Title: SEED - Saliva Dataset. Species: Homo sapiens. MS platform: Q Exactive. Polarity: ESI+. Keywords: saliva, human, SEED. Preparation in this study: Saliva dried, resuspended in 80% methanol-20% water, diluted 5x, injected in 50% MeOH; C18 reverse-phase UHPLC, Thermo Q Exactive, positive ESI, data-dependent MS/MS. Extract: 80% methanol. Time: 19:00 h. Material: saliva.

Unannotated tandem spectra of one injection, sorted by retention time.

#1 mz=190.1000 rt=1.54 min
{"peaks": [[56.9654,3],[105.0702,2],[121.0654,3],[130.0651,3],[144.1024,4],[147.0921,3],[149.0596,4],[162.0553,4],[173.0240,3],[190.0980,100]]}

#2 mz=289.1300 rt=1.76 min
{"peaks": [[112.1286,54],[130.0865,99],[142.1591,100]]}

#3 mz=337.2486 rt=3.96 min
{"peaks": [[124.0997,13],[139.1230,100],[276.1952,19],[337.2480,9]]}

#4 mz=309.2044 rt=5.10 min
{"peaks": [[57.0065,5],[57.0702,5],[57.8902,6],[61.0108,5],[72.1033,6],[79.0538,6],[121.1010,8],[133.0664,6],[291.1934,12],[309.2022,100]]}

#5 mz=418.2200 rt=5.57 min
{"peaks": [[119.0856,100],[120.0889,68],[121.0922,18]]}

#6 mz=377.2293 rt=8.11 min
{"peaks": [[57.0703,100],[100.0755,15],[156.1384,63]]}

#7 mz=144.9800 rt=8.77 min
{"peaks": [[62.9294,18],[103.9555,10],[121.9661,100],[144.9822,5]]}

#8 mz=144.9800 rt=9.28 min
{"peaks": [[62.9295,17],[103.9556,11],[121.9662,100],[144.9820,5]]}

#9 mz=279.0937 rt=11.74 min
{"peaks": [[108.0448,6],[110.0313,5],[123.0542,4],[124.0865,6],[150.0160,5],[204.0430,5],[219.0570,10],[220.1058,4],[238.1068,4],[279.0928,100]]}
